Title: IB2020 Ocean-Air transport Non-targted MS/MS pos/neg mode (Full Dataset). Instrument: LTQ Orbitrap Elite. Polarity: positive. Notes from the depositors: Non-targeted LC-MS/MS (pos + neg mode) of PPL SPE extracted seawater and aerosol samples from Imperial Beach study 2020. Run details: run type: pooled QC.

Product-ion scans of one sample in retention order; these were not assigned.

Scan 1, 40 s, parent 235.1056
- 111.0530 17
- 131.9731 3
- 151.0385 48
- 161.0949 2
- 175.0746 2
- 175.1104 3
- 189.0891 3
- 189.1624 2
- 193.1215 3
- 217.0844 3
- 217.1200 2
- 217.1578 3
- 229.9266 3
- 235.1043 100

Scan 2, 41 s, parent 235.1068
- 95.0846 2
- 111.0531 18
- 131.9725 2
- 133.1010 2
- 151.0384 50
- 161.0951 2
- 189.0890 2
- 189.1263 2
- 193.0849 2
- 217.0853 2
- 217.1202 4
- 217.1576 2
- 229.9261 2
- 235.1044 100

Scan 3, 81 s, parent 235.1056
- 111.0531 16
- 151.0385 48
- 189.0908 2
- 189.1274 2
- 217.1218 2
- 217.1589 2
- 235.1059 100

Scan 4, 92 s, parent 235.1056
- 111.0532 18
- 151.0386 48
- 175.1117 2
- 207.0545 2
- 217.1229 2
- 217.1575 3
- 235.1061 100

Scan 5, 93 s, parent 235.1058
- 111.0531 19
- 151.0383 49
- 217.1230 2
- 217.1588 2
- 235.1057 100

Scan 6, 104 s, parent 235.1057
- 111.0530 15
- 151.0385 45
- 175.0755 2
- 175.1485 1
- 193.1228 1
- 217.0853 1
- 217.1230 2
- 217.1593 2
- 235.1061 100

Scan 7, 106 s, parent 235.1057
- 111.0531 18
- 151.0385 48
- 217.0855 2
- 217.1231 2
- 217.1592 2
- 235.1061 100

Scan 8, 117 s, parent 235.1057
- 111.0531 15
- 151.0384 45
- 189.1269 1
- 217.0858 1
- 217.1589 2
- 235.1060 100

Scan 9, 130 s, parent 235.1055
- 111.0531 17
- 151.0384 49
- 217.1589 2
- 235.1060 100

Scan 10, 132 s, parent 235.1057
- 111.0531 18
- 151.0385 47
- 217.0852 2
- 217.1214 2
- 217.1577 2
- 235.1060 100

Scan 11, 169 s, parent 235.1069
- 111.0531 20
- 151.0384 48
- 217.1580 2
- 235.1060 100

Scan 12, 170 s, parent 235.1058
- 111.0531 16
- 151.0385 52
- 175.1110 2
- 217.0859 2
- 217.1585 2
- 235.1060 100

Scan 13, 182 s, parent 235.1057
- 111.0530 17
- 151.0385 49
- 217.1222 2
- 217.1585 2
- 235.1060 100

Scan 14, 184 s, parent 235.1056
- 111.0531 18
- 151.0384 50
- 217.1216 2
- 217.1572 2
- 235.1060 100

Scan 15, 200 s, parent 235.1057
- 111.0531 19
- 151.0383 45
- 189.1275 2
- 217.0846 1
- 217.1210 2
- 235.1060 100

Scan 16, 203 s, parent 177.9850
- 91.0539 100
- 96.0286 35
- 104.9134 39
- 119.0483 93
- 119.0850 90
- 136.0755 33
- 154.9684 67
- 155.8835 34
- 159.1123 39
- 160.0746 41

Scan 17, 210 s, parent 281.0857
- 108.0441 5
- 124.0866 39
- 125.0901 4
- 156.0110 2
- 157.0150 4
- 158.0067 29
- 176.0170 6
- 204.0436 4
- 205.0467 8
- 206.0386 68
- 213.1129 5
- 281.0865 100

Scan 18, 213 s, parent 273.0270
- 108.0439 23
- 156.0110 100
- 157.0146 7
- 158.0064 93
- 273.0267 18

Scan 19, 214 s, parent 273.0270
- 108.0439 23
- 156.0109 100
- 157.0147 7
- 158.0064 95
- 273.0266 15

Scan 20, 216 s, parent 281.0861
- 108.0440 6
- 124.0865 39
- 125.0904 3
- 156.0113 2
- 158.0065 33
- 176.0173 4
- 204.0430 4
- 205.0461 9
- 206.0383 74
- 213.1138 6
- 281.0857 100

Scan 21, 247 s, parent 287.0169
- 108.0440 13
- 156.0110 100
- 157.0145 4
- 158.0064 13
- 287.0170 10

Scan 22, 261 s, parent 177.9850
- 50.0246 29
- 52.9022 30
- 62.0887 28
- 91.0541 100
- 91.8745 33
- 119.0322 29
- 119.0488 96
- 119.0854 65
- 121.8880 49
- 133.0722 34
- 143.9684 33
- 144.0778 30
- 154.9688 52

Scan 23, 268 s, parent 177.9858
- 61.0933 28
- 69.9060 31
- 82.0313 36
- 91.0539 81
- 100.8704 31
- 119.0489 90
- 119.0852 100
- 152.0251 31
- 154.9681 69
- 157.1173 36
- 158.8805 33

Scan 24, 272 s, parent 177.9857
- 52.9873 26
- 55.0569 27
- 58.0631 28
- 67.8885 29
- 78.0696 32
- 86.8661 32
- 91.0535 63
- 107.0719 26
- 119.0480 91
- 119.0842 100
- 154.9677 51
- 160.0744 35

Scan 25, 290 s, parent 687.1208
- 89.0586 4
- 108.0438 15
- 125.8739 5
- 156.0106 100
- 188.0261 4
- 235.8085 6
- 275.8017 4
- 324.1362 4
- 331.0840 15
- 332.0913 41
- 359.1008 28
- 487.0937 18
- 514.1051 16
- 532.1135 13

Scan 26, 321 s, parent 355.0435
- 131.0527 3
- 150.9604 3
- 155.0676 7
- 156.0757 10
- 157.1252 3
- 168.9823 3
- 185.0325 3
- 200.0161 10
- 258.0469 3
- 266.0142 3
- 283.8354 3
- 287.1116 9
- 299.2491 3
- 355.0421 100

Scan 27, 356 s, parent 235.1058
- 111.0530 19
- 151.0384 49
- 175.0759 2
- 193.1208 1
- 217.1208 2
- 217.1577 3
- 235.1052 100

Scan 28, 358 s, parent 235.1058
- 111.0531 16
- 139.8175 1
- 151.0385 44
- 175.1107 2
- 179.1067 3
- 185.0251 1
- 189.0891 2
- 193.0851 2
- 205.9382 2
- 217.1211 3
- 217.1577 2
- 235.1048 100

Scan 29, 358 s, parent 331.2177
- 66.9083 2
- 79.9654 2
- 81.0182 2
- 97.1023 2
- 98.0785 2
- 159.0643 6
- 160.1138 2
- 170.9931 2
- 199.9807 2
- 285.0943 21
- 302.1012 5
- 303.1042 53
- 314.6886 2
- 331.2139 100

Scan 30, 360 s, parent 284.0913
- 83.9737 6
- 128.9946 6
- 149.1851 6
- 284.0904 100

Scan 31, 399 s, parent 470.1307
- 202.1220 16
- 291.1490 3
- 295.1405 5
- 307.1428 10
- 323.1377 100
- 324.1457 9
- 470.1294 91

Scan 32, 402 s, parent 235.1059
- 111.0530 16
- 134.9160 1
- 147.1153 1
- 151.0384 48
- 152.0216 2
- 192.0811 2
- 199.9964 1
- 207.1013 2
- 217.1024 2
- 217.1215 3
- 217.1577 3
- 224.9066 2
- 235.1063 100

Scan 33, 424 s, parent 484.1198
- 73.9611 3
- 101.9870 3
- 169.0844 3
- 175.2264 3
- 177.0041 3
- 202.1223 21
- 217.0155 3
- 292.1552 18
- 307.1425 6
- 323.1374 100
- 324.1464 6
- 398.4426 4
- 484.1180 86

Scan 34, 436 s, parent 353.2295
- 182.9619 5
- 183.9866 8
- 315.3197 5
- 353.2289 100

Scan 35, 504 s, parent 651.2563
- 336.1198 69
- 337.1231 100
- 338.1256 68

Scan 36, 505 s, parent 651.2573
- 336.1198 71
- 337.1229 100
- 338.1254 68

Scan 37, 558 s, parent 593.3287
- 65.9255 5
- 71.9265 6
- 72.0618 5
- 96.8771 5
- 149.8556 5
- 157.8923 5
- 195.0984 18
- 224.1349 5
- 383.2416 5
- 399.2345 7
- 401.8314 5
- 405.2242 36
- 421.2186 63
- 593.3273 100

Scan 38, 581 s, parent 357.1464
- 68.0339 2
- 112.8836 2
- 136.0948 3
- 245.2998 3
- 294.0417 3
- 333.3008 3
- 353.1073 4
- 357.1470 100

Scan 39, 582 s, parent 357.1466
- 61.9883 3
- 75.0505 2
- 96.9272 3
- 107.0911 2
- 131.8659 3
- 145.9687 2
- 182.8445 3
- 279.1004 3
- 357.1470 100

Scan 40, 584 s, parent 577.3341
- 146.8986 3
- 162.9298 3
- 173.1173 6
- 184.7955 4
- 195.0984 11
- 232.0477 3
- 383.2424 15
- 405.2235 100
- 483.1254 3
- 535.0710 3
- 577.3321 86

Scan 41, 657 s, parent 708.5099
- 76.0691 10
- 156.0967 11
- 245.8816 10
- 300.1150 10
- 308.0689 10
- 385.2774 10
- 392.1243 10
- 470.9403 10
- 471.5633 10
- 495.2657 99
- 526.0825 12
- 541.5504 10
- 551.3286 100
- 607.3851 33

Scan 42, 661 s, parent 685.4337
- 670.4054 1
- 685.4334 100

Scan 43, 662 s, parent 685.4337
- 670.4085 1
- 685.4337 100

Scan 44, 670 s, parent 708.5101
- 55.0289 4
- 439.2018 9
- 495.2643 92
- 551.3265 100
- 607.3884 37
- 663.4512 4

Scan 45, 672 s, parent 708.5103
- 55.0289 4
- 439.2035 9
- 495.2646 100
- 551.3268 75
- 607.3899 20

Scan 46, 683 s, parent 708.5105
- 55.0300 5
- 439.2030 7
- 495.2645 100
- 551.3267 93
- 607.3903 31
- 663.4450 4

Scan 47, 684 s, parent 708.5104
- 55.0297 5
- 327.7737 3
- 439.2029 9
- 495.2643 100
- 551.3270 99
- 607.3886 38
- 663.4453 4

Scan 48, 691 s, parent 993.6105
- 147.0647 3
- 201.1116 3
- 313.2364 9
- 401.2152 5
- 481.2762 19
- 482.2759 5
- 535.3226 16
- 536.3193 4
- 681.3809 13
- 682.3796 4
- 735.4229 5
- 736.4166 2
- 881.4704 3
- 993.6078 100

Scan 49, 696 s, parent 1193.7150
- 134.9293 5
- 201.1128 9
- 286.7376 5
- 301.7206 5
- 313.2379 17
- 343.8494 6
- 378.8724 5
- 481.2736 14
- 535.3210 12
- 681.3790 19
- 682.3749 9
- 735.4158 9
- 881.4578 9
- 1193.7119 100

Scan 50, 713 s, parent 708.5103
- 55.0299 6
- 89.0592 3
- 320.3418 3
- 333.9697 3
- 376.3712 3
- 439.2028 7
- 487.3337 3
- 495.2652 100
- 551.3265 95
- 607.3891 28
- 663.4460 7

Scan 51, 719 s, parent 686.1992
- 91.0570 45
- 167.0551 38
- 225.0429 29
- 239.0945 43
- 240.0948 15
- 241.0915 16
- 299.0613 20
- 355.0692 23
- 356.0697 17
- 357.0675 35
- 359.0275 91
- 360.0281 57
- 361.0255 100
- 431.0847 13

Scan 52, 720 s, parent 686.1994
- 91.0569 43
- 167.0550 40
- 225.0419 25
- 239.0946 52
- 240.0952 14
- 241.0912 22
- 299.0611 21
- 301.0586 15
- 355.0682 25
- 356.0697 15
- 357.0670 32
- 359.0272 90
- 360.0280 52
- 361.0255 100

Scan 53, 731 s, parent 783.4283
- 270.9832 7
- 273.1795 11
- 329.0255 5
- 555.2188 100
- 670.7499 3
- 783.4265 47

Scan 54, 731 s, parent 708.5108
- 55.0299 5
- 60.0612 4
- 70.9635 3
- 104.0449 3
- 169.1257 3
- 182.8460 3
- 191.7968 4
- 227.1995 4
- 345.2957 4
- 402.9827 4
- 439.2036 7
- 495.2648 93
- 551.3268 100
- 607.3885 31

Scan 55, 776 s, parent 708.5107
- 55.0299 4
- 67.9579 4
- 161.9510 5
- 233.0155 4
- 274.2104 4
- 299.3531 4
- 392.9229 4
- 439.1996 7
- 495.2645 94
- 551.3278 100
- 578.5594 4
- 607.3888 37
- 636.5298 6
- 684.6138 5

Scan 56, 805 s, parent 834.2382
- 91.0570 31
- 167.0550 55
- 225.0424 25
- 239.0944 86
- 240.0954 26
- 285.0098 20
- 299.0609 100
- 300.0617 35
- 301.0582 42
- 355.0689 76
- 356.0688 39
- 357.0672 57
- 359.0271 44
- 361.0268 27

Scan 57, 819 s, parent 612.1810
- 91.0570 39
- 167.0550 26
- 239.0945 54
- 240.0955 15
- 241.0911 22
- 285.0089 22
- 299.0612 34
- 300.0623 15
- 301.0587 30
- 355.0691 63
- 356.0697 37
- 357.0672 100
- 375.0775 17
- 420.9920 19

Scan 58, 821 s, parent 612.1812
- 91.0569 42
- 167.0552 28
- 239.0943 59
- 240.0946 18
- 241.0915 28
- 285.0081 20
- 299.0611 36
- 300.0617 17
- 301.0585 27
- 355.0692 59
- 356.0698 37
- 357.0670 100
- 375.0767 20
- 420.9919 18

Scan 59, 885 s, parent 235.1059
- 111.0532 16
- 151.0385 45
- 157.0990 1
- 175.1100 3
- 189.0892 2
- 193.1211 3
- 199.1477 2
- 207.0527 3
- 207.1011 2
- 211.9266 3
- 217.0842 2
- 217.1197 4
- 217.1589 2
- 235.1045 100

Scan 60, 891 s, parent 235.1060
- 62.9800 2
- 67.9849 2
- 111.0532 17
- 111.9489 2
- 151.0386 50
- 161.0961 2
- 175.1124 2
- 175.1477 2
- 189.0910 2
- 193.0852 2
- 211.9277 3
- 217.1220 3
- 230.1425 2
- 235.1062 100

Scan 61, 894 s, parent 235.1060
- 86.1216 1
- 95.0854 2
- 111.0532 17
- 151.0386 46
- 175.1116 2
- 175.1475 2
- 189.0905 3
- 189.1264 3
- 207.0534 3
- 211.9272 2
- 217.1221 3
- 217.1582 3
- 235.1058 100

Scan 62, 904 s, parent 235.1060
- 111.0532 18
- 151.0385 47
- 175.0762 2
- 175.1479 1
- 189.1643 1
- 207.1005 3
- 235.1062 100

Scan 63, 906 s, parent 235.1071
- 54.9561 2
- 69.8897 2
- 88.0653 2
- 111.0530 16
- 124.1160 2
- 151.0384 46
- 172.7940 2
- 175.1112 2
- 189.1265 2
- 189.1628 2
- 217.0850 3
- 217.1212 3
- 217.1585 3
- 235.1060 100
